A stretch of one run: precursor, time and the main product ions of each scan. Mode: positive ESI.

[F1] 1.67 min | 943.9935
strong (>30%): 168.0652 943.9998
medium (5-30%): 301.2157 370.0697 442.9902 543.9749 590.8811 643.2273 660.8778 723.3009 826.3046 857.9788 859.2451 895.7712

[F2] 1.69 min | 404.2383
strong (>30%): 386.2274 404.2395
medium (5-30%): 129.1022 130.0488 130.0872 147.1136 150.0468 183.1140 193.0518 206.1613 213.1217 227.0529 265.8358 368.2137 385.8377 387.2230 396.6503 400.8616

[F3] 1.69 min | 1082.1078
strong (>30%): 144.0807 161.1089
medium (5-30%): 144.0365 144.1250 145.0901 161.1365 162.1099 162.9185 175.0344 225.1125 374.0491 396.1586 780.8586 923.0412 923.4043 978.9954 983.9304 1080.4384

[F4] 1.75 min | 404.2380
strong (>30%): 386.2313 404.2375
medium (5-30%): 111.0723 129.1017 130.0916 147.1167 156.0752 158.0970 178.0878 206.0181 231.1581 234.0739 242.0564 258.1476 263.0989 369.2323 386.2004 387.2311

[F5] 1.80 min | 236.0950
strong (>30%): 115.0738 219.0690 236.0938
medium (5-30%): 88.0264 97.0624 105.0042 129.0352 129.0556 135.1135 138.0881 156.0777 185.0239 193.0405 218.0906 220.1294 221.0611 222.0600

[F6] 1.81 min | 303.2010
strong (>30%): 303.2012
medium (5-30%): 84.0496 113.0624 114.0556 131.0929 158.0896 175.1175 184.0852 185.0754 213.0080 217.0789 218.1718 225.1451 226.1474 231.1035 261.0806 268.1633 276.0757

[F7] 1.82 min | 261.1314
strong (>30%): 261.1313
medium (5-30%): 198.9538 199.1870 209.0535 212.2183 215.0300 233.0403 236.9222 243.2322
weak (<5%): 151.0363 188.0622 206.9539 217.0732 219.0818 232.8021 243.0987 245.0930 254.8882

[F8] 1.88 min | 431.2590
strong (>30%): 175.1191 431.2625
medium (5-30%): 191.1198 205.1104 227.1027 231.1009 233.0592 239.1362 240.1551 252.1002 253.1492 261.1100 269.1275 320.3790 327.1838 395.9249 429.1713 429.2538

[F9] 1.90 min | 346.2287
strong (>30%): 201.0919 328.2354 346.2237
medium (5-30%): 102.0925 110.0736 129.1125 130.0490 151.0978 168.0628 182.1534 190.0780 199.1818 207.0288 209.0942 264.2151 327.1121 336.6972 344.1967

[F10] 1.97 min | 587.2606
strong (>30%): 313.1194
medium (5-30%): 170.1361 201.0512 213.0247 219.0677 227.0368 254.0803 263.0527 268.0894 309.1215 314.1293 314.2030 315.1147 329.1013 331.0877 459.1910 501.1821 571.2687

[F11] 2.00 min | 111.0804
strong (>30%): 111.0800
medium (5-30%): 111.1142

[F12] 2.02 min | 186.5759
strong (>30%): 136.0342 157.0553 166.0600 175.0686 179.0540
medium (5-30%): 131.0315 139.0494 140.0468 142.0178 145.0637 148.0459 152.0685 159.0576 167.0610 169.0891 177.0583 184.0692 185.0249

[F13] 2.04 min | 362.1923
strong (>30%): 128.1060 239.1374 257.1480 344.1826 345.1629
medium (5-30%): 82.0534 84.0424 111.0973 171.0734 194.1146 211.1499 232.1057 240.1428 258.1326 258.1532 314.1045 326.1941 340.9750

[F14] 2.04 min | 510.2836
strong (>30%): 111.0808 257.1493 275.1619
medium (5-30%): 104.9998 110.0694 147.0763 169.0944 185.0189 185.1001 240.1428 276.1457 281.1454 282.1480 289.1081 297.1555 297.2335 323.1220 446.9264

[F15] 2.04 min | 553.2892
strong (>30%): 162.0226 257.1467 262.1111 275.1609 279.1354
medium (5-30%): 130.0509 144.0103 164.0260 185.0216 240.1219 246.0890 258.1525 275.2109 280.1472 281.1313 313.1099 404.0859 537.1633

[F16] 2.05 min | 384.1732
strong (>30%): 193.0602 384.1741
medium (5-30%): 153.0156 167.0599 170.0591 194.1270 197.0793 249.0689 249.1223 279.1343 280.1197 297.1418 297.1834 314.1080 319.1272 365.1861 367.1672 377.1253

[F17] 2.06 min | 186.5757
strong (>30%): 166.0646 175.0674
medium (5-30%): 158.0470 159.0074 167.0057 167.0624 169.0917 169.1434 170.9900 173.0135 174.8710 176.0681 178.8329 184.0772 185.0268

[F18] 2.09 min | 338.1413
strong (>30%): 98.0578 120.0863 136.0691 145.0613 162.0605 171.0785 221.0702 223.1002 227.0258 243.1361 274.8531 292.1328 295.1222 296.0740 303.0259 314.0937 320.1259 331.1328

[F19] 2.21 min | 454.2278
strong (>30%): 454.2285
medium (5-30%): 113.0730 162.0204 164.0286 199.0353 211.0681 262.1140 281.1517 301.1359 341.2320 342.0345 369.1160 375.1474 411.1659 420.1543 437.2085 451.8948 452.1150

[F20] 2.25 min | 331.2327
strong (>30%): 331.2325
medium (5-30%): 86.0975 137.0593 138.0926 157.1592 158.0739 167.1239 172.1196 173.1311 180.1399 186.0220 203.1438 225.1577 226.1448 226.1779 246.1633 313.1690 318.2502

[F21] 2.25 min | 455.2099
strong (>30%): 455.2144
medium (5-30%): 128.1048 143.9024 189.0163 211.0447 215.0736 231.1034 257.0560 293.1236 298.1250 332.1331 343.1066 384.0397 385.1058 392.9182 411.1532 437.1738 447.6665

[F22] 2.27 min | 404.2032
strong (>30%): 128.1058 211.1469 239.1389 386.1974 404.2033
medium (5-30%): 110.0741 111.0807 130.0484 172.1089 239.0574 240.0962 257.1504 258.1608 279.1418 313.1448 313.6877 378.1852 383.9075

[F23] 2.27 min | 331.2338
strong (>30%): 188.0749 225.1034 260.0649 295.1527 308.1536 331.2318
medium (5-30%): 115.0489 118.0674 146.0607 155.9932 166.0856 203.1473 205.0937 212.1342 239.1036 299.1004 329.1848 329.2292

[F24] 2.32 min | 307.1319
strong (>30%): 162.0218 179.0486 307.1323
medium (5-30%): 76.0221 111.0808 112.0737 116.0193 129.0916 144.0114 150.0152 164.0197 180.0504 186.0877 204.1086 215.0928 255.1335 289.1248 297.1718

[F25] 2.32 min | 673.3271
strong (>30%): 398.1916
medium (5-30%): 279.1311 297.1424 336.1881 398.1285 399.1859 400.1796 400.1853
weak (<5%): 211.0665 251.1343 252.1047 258.1771 280.1115 298.1264 380.1825 400.0966 445.1652 554.9402

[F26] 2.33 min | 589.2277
strong (>30%): 258.1219 311.1466 332.0995 589.2252
medium (5-30%): 111.0808 171.1151 184.0774 246.0263 270.0985 312.1291 314.1035 321.1424 398.1949 433.6552 437.1042 450.3093 485.1425 500.8652

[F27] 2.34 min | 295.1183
strong (>30%): 83.0842 120.0798 140.0775 152.0268 162.0960 179.0540 181.1279 212.1169 234.0758 234.9341 235.0715 246.1138 252.0883 258.1412 267.0808 270.1019 277.1130 288.1099

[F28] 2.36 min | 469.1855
strong (>30%): 162.0199 355.0842 469.1861
medium (5-30%): 140.0327 159.0576 173.0848 208.0815 228.1344 240.1025 257.0599 321.0101 325.0870 337.0735 340.1038 355.1443 357.3243 439.2924 457.6794

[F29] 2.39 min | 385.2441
strong (>30%): 111.0744 116.0743 118.0350 128.0373 156.0952 165.0912 176.0791 207.1487 213.1609 215.1468 268.2011 269.2002 286.2176 295.1150 313.1059 339.1713 348.0863 363.1979

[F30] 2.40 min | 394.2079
strong (>30%): 110.0724 156.0754 239.1373 394.2057
medium (5-30%): 120.9696 128.1039 132.0799 156.1016 157.0796 164.0516 222.1199 240.1373 244.0624 248.1048 272.9744 281.1419 301.1637 329.1534

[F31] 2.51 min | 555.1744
strong (>30%): 247.0486 383.1020
medium (5-30%): 193.0168 203.0589 211.0274 221.0698 229.0374 230.0376 265.0595 384.1070 385.1098
weak (<5%): 167.0347 185.0490 249.0536 251.0431 254.1607 401.1116 406.1657

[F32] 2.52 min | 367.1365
strong (>30%): 136.0782 195.0628 196.0668
medium (5-30%): 110.0692 150.0588 155.0717 161.0023 170.0614 174.1263 188.0646 193.0515 193.0764 197.0678 205.0930 231.0744 250.0878 253.0474 263.1408

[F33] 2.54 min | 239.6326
strong (>30%): 76.0390 116.0165 162.0230
medium (5-30%): 85.0285 139.1125 144.0128 144.1044 158.0989 163.0242 164.0254 171.0636 188.1200 217.1257 223.0943 227.1230 230.1381 231.1186 232.1162

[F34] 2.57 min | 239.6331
strong (>30%): 76.0369 85.0330 116.0202 134.0325 139.1035 158.0921 162.0231 166.1602 187.0288 188.1183 204.0253 206.2586 230.1241 231.1463 233.9798
medium (5-30%): 123.0793 218.0457

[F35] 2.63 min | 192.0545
strong (>30%): 85.0636 109.0636 127.0783 137.0676 155.0705
medium (5-30%): 86.0682 109.0855 127.1063 128.0804 141.0244 156.0706 157.0174 165.0660 167.0420 170.9459 171.0318 172.9776 174.0821

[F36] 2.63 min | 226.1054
strong (>30%): 162.1240 226.1034
medium (5-30%): 99.0453 107.0855 108.0707 113.0245 133.0982 165.0813 167.0703 169.0841 174.9950 205.1191 207.0661 207.1119 209.1460 211.1987 217.0765

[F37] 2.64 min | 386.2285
strong (>30%): 249.0683 369.2081 386.2288
medium (5-30%): 102.0979 111.0840 114.9998 167.1054 194.1463 197.1267 213.1140 231.0511 234.0284 250.0660 258.1418 270.1816 299.1970 370.2075 376.1202

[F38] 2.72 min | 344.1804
strong (>30%): 128.1092 239.1412
medium (5-30%): 83.0540 111.0812 112.0853 129.0898 130.0515 130.0736 144.0104 169.0944 213.1589 214.0386 216.0992 216.1237 240.1151 240.1369 283.1425 334.1150

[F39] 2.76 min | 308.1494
strong (>30%): 147.0781 221.0452 237.1019 299.1449 308.1504
medium (5-30%): 130.0466 160.0315 169.0595 183.0401 185.0261 201.0517 203.0359 204.0484 219.0665 265.1263 286.0677 294.1329 299.8974

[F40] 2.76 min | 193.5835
strong (>30%): 131.0227 139.0497 149.0560 158.9701 164.0035 164.0622 176.9846 182.0782
medium (5-30%): 83.0832 97.1040 97.9910 135.0839 144.0130 163.0435 168.0011 173.0696 174.9726 182.0025

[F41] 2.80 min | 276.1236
strong (>30%): 111.0807
medium (5-30%): 112.0837 115.9995 124.0047 134.0119 152.0269 169.0559 185.0251 192.0673 203.0351 221.0453 228.0914 251.1068 269.1178
weak (<5%): 216.0976 220.0875 246.1003 252.0904

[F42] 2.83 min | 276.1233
strong (>30%): 111.0799
medium (5-30%): 112.0847 169.0602 178.0379 203.0354 220.0851 221.0423 222.0512 228.0894 246.1021 251.1064 269.0838 269.1177
weak (<5%): 184.0663 210.0802 244.0746 252.0980 270.1158

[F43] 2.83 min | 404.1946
strong (>30%): 111.0803 129.0667 251.1104 257.1487 269.1163 287.1255
medium (5-30%): 129.0893 147.0774 166.0533 184.0638 220.0871 239.1338 240.1220 246.1024 258.1560 319.1282 337.1409 379.1870

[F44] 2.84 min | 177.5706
strong (>30%): 111.0810 142.0176 157.0571
medium (5-30%): 96.0137 101.0592 111.1017 112.0836 134.0554 139.0469 148.0433 152.0629 153.0252 157.0396 160.0272 160.9998 166.0617 175.0764 176.0686

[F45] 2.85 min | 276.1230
strong (>30%): 111.0811 134.0139 257.1461 262.1631 269.1210
medium (5-30%): 112.0947 151.0387 160.0234 169.0491 185.0213 192.0264 221.0967 228.0891 234.0465 247.0831 251.1062 265.0602 271.0988

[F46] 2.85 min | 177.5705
strong (>30%): 111.0800
medium (5-30%): 113.0540 113.0772 121.9946 124.9821 131.0907 139.0141 142.0187 145.9909 157.0247 157.0531 157.9594 159.9655 160.0260 166.0625 166.1729

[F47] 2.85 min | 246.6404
strong (>30%): 76.0399 116.0160 144.0123 162.0224
medium (5-30%): 78.0376 85.0287 135.1228 144.1011 153.1296 154.1284 162.1099 163.0268 172.1154 195.1262 196.1332 230.1474 238.1280 244.1546

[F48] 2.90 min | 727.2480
strong (>30%): 229.0379 247.0502 365.0881 383.0989 384.1064 401.1091 402.1143 555.1721 556.1777
medium (5-30%): 167.0416 193.0195 203.0578 265.0579 303.0893 357.1248 385.0986 401.0587 537.1722

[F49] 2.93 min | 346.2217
strong (>30%): 346.2244
medium (5-30%): 88.0395 121.0659 137.0580 145.0563 157.1069 166.1060 167.1137 168.1089 184.0717 190.0940 212.1194 259.0606 269.0074 270.0536 283.1687 326.1611 331.1746

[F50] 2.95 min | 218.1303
strong (>30%): 85.0283 86.9887 105.0005 111.0785 155.0670 162.1136 213.1128
medium (5-30%): 101.0581 111.0450 123.0836 144.1010 147.9513 185.0809 195.1280 199.0986 203.0590 210.1260 214.1199

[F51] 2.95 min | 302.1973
strong (>30%): 129.0692 147.0768 147.0999 175.1528 184.0717 241.1372 285.1748
medium (5-30%): 91.0527 99.0799 139.1127 142.0903 173.0926 177.0317 222.1432 243.8818 261.0164 261.1998 269.1219

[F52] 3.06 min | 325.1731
strong (>30%): 169.0587 325.1702
medium (5-30%): 116.0229 124.0533 130.0540 135.0303 149.1358 152.0513 162.0220 170.0459 178.1065 184.0772 239.0051 251.1355 280.1542 305.1546 307.1650 308.1402

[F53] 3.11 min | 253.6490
strong (>30%): 116.0151 144.0104 162.0210
medium (5-30%): 76.0366 120.0818 129.0963 145.0075 162.1105 164.0219 165.0272 181.1008 183.0167 202.1385 203.1411 211.1171 230.1357 231.0308 245.3112

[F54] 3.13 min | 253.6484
strong (>30%): 76.0393 116.0172 144.0114 162.0229
medium (5-30%): 85.0283 125.0958 130.0929 145.0151 162.1128 163.0256 164.0158 167.1464 168.1427 186.1303 202.1369 230.1380 244.1558 245.1327

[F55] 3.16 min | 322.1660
strong (>30%): 93.0783 107.0504 130.0486 140.1149 147.0735 169.0597 211.0713 221.0450 235.1174 249.1899 280.1179 285.0927 285.2082 297.1453 308.1540 313.1602 314.1433 322.1682

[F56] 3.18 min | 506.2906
strong (>30%): 506.2889
medium (5-30%): 123.0483 162.0237 186.0684 204.0336 215.0476 228.0952 241.1001 242.0132 244.1182 259.0928 269.1738 290.1378 305.1337 420.7102 443.2161 495.5750 504.0921

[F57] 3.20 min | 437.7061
strong (>30%): 104.1073 184.0728 201.1123 437.7040
medium (5-30%): 104.0784 121.0401 141.1283 155.0109 159.0992 159.1556 182.1021 207.8833 239.0883 258.1078 311.0657 327.1729 421.2457 428.7009

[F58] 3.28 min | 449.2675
strong (>30%): 449.2697
medium (5-30%): 85.0278 167.1435 215.1143 239.0931 269.1750
weak (<5%): 168.1737 185.1515 227.2600 232.1259 270.1770 271.1864 315.2340 344.1853 389.0364 407.6766 439.1225 447.7391

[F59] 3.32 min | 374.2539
strong (>30%): 374.2548
medium (5-30%): 135.1170 171.1356 181.1579 199.1701 297.1779
weak (<5%): 98.9829 144.1047 153.1280 162.1112 167.1369 172.1508 174.1450 189.1263 195.1410 222.8861 249.1663 288.6917

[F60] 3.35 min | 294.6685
strong (>30%): 76.0223 107.0853 162.0225 179.0505 188.0704 258.1672 293.1432
medium (5-30%): 76.0397 116.0185 123.1212 129.0760 159.0600 160.0864 185.1216 191.0783 220.0231 230.1299 284.0710

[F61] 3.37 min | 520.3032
strong (>30%): 520.3023
medium (5-30%): 85.0272 93.0714 129.1007 142.0332 162.1108 177.1269 200.1484 203.0502 278.1175 283.1892 286.1487 328.2501 367.1094 430.4872 434.7287 436.1416 498.5266

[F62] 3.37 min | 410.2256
strong (>30%): 106.0244 122.0318 150.1074 152.0289 195.9425 217.1579 280.1129 283.1253 292.1730 298.1256 309.1047 385.7038 390.7893 392.1013 393.2031 398.1937 405.7357 410.2208

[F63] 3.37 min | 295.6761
strong (>30%): 162.0218
medium (5-30%): 91.0640 94.0740 100.1133 109.1059 144.1055 151.1193 162.0854 163.0122 164.0130 180.1746 181.0437 181.1221 183.0974 191.0945 237.1457 279.1214 285.1288

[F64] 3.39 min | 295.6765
strong (>30%): 116.0160 121.0404 144.0119 162.0225 179.0496 207.1556 270.1715
medium (5-30%): 85.0145 99.0808 121.0900 144.1009 162.0501 164.0196 165.0656 169.0656 257.0739 272.8853 284.1803

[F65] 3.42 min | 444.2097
strong (>30%): 279.1368 297.1409 444.2129
medium (5-30%): 172.0621 173.0876 178.1227 181.0691 188.0694 223.1004 272.1068 280.1280 298.1468 311.9236 324.2477 333.1183 349.4184 367.2709 381.6949

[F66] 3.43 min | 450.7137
strong (>30%): 104.1066 184.0741 450.7140
medium (5-30%): 106.0574 109.0583 153.1264 155.0843 159.0803 182.1532 184.1124 185.0769 196.0991 333.2089 381.1890 408.2155 427.1397 428.2270 442.2150

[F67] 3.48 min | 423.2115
strong (>30%): 111.0806 162.0706 166.0873 184.0721 242.1713 278.1015 295.1243 370.8629 395.1128 403.3574 405.1951 423.2054
medium (5-30%): 104.0997 149.0604 161.0859 232.2344 296.1322 412.1762

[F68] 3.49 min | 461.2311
strong (>30%): 111.0808 128.1049 171.0767 201.0546 202.0551 239.1394 257.1472 283.1924 461.2297
medium (5-30%): 109.0292 143.0844 171.1176 249.1347 250.0943 346.1646 385.2941 444.6723 455.7004

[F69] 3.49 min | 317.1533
strong (>30%): 85.0293 93.0695 105.0677 121.0412 139.0502 144.0141 162.0203 170.1551 178.1053 181.0421 199.1371 211.1321 251.1381 258.1411 272.1443 299.1777 305.1786 315.1797

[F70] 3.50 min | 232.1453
strong (>30%): 85.0275 86.0368 88.0415 97.0999 104.9468 104.9997 162.1139 209.9705 217.1205 227.1252
medium (5-30%): 86.9870 106.0042 112.0864 153.0452 193.0409 209.1431 213.1073 230.1302

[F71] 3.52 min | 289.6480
strong (>30%): 88.0401 97.0644 122.0271 139.0517 140.0516 147.1152 171.1139 172.1039 178.1033 199.1269 220.1337 251.1365 281.1449
medium (5-30%): 105.0686 113.0393 144.1035 207.0917 211.1287

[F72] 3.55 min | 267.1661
strong (>30%): 83.0822 85.0278 97.1058 102.1000 105.0029 111.1187 122.0291 124.0214 130.0805 144.1012 151.0439 162.0211 162.1164 204.1050 205.0193 207.1593 254.1516 255.1590

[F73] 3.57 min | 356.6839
strong (>30%): 104.1064 184.0740 300.1333 356.6850
medium (5-30%): 105.1107 111.0814 116.0176 155.0111 162.0221 179.0482 185.0763 239.1383 254.1699 256.1336 258.1083 301.1324 347.6781 348.1787

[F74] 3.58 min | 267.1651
strong (>30%): 76.0379 81.0661 84.0918 116.0155 122.0255 124.0048 159.0554 162.0213 162.0404 169.1024 171.1232 173.0983 204.1043 256.1591
medium (5-30%): 83.0886 94.0330 143.0776 207.1494

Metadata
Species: Homo sapiens
Instrument: maXis
Study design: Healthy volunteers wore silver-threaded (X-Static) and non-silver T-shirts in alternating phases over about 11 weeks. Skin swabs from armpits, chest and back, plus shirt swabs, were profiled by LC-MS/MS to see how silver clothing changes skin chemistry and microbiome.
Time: Week 7
Clinical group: healthy
Material: skin swab, armpit
Method: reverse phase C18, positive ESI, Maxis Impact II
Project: Lululemon clothes study
Accession: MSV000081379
